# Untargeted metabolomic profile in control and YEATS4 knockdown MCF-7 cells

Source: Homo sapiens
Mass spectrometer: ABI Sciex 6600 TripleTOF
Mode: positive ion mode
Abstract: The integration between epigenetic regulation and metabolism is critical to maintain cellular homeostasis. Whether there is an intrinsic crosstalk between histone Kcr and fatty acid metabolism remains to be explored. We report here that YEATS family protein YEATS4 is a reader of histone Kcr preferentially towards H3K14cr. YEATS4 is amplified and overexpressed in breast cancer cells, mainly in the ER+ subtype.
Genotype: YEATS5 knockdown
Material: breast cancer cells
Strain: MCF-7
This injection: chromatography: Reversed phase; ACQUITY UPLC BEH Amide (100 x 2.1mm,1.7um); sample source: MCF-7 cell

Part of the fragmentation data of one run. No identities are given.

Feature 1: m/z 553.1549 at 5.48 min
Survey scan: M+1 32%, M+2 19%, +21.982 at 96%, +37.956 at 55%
strong (>30%): 434.0934
medium (5-30%): 226.9778 251.0014 270.9958 277.0209 308.0268 321.0467 372.1332 390.0637 452.0877
weak (<5%): 54.0287 149.0667 164.0353 232.9814

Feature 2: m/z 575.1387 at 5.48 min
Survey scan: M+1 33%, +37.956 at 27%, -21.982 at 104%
strong (>30%): 412.0425 456.0706
medium (5-30%): 180.0045 324.0022 337.0139 368.0157 426.1511 430.0592 434.1081 454.6701 531.1206

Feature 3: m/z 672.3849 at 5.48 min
strong (>30%): 371.1633 446.1281 470.2492
medium (5-30%): 164.0335 180.0139 240.1075 243.0958 258.1204 412.0482 442.2451 456.0797 462.0869 515.1838 531.2728

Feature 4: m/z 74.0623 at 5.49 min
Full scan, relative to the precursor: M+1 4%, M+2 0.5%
strong (>30%): 42.0132 43.0194 45.0353 56.0503 57.0352 59.0383
medium (5-30%): 41.0298 44.0496 46.0654 53.0150 54.0029 57.1860 57.6204 58.0319

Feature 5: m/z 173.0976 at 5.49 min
strong (>30%): 70.0678

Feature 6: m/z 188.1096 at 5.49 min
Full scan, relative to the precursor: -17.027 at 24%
strong (>30%): 84.0469
medium (5-30%): 130.0531
weak (<5%): 70.0667 85.0316

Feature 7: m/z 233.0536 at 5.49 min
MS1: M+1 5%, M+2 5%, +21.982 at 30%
strong (>30%): 113.9896
medium (5-30%): 43.9694 56.9651 59.0480 70.0655 72.9640 84.0804 85.9724 98.9776 109.9935 126.9672 128.0590 130.0659 137.9852

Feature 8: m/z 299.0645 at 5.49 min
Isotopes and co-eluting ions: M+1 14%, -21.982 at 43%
strong (>30%): 153.9849 211.0061
weak (<5%): 192.9978

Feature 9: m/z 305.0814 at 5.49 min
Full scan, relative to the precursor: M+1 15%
strong (>30%): 120.0073 164.0353
medium (5-30%): 62.9841

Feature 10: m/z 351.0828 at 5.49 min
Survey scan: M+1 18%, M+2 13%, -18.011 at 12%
strong (>30%): 120.0042 164.0353
medium (5-30%): 62.9830

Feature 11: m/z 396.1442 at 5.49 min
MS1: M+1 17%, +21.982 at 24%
strong (>30%): 189.0239
medium (5-30%): 113.9881 207.0380 233.0587

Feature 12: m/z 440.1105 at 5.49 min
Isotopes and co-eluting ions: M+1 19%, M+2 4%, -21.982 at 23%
strong (>30%): 164.0335 277.0186 321.0468 352.0569
medium (5-30%): 120.0042 153.9849 175.9660 211.0081 232.9879 251.0037 255.0364 295.0254 308.0244 396.0794
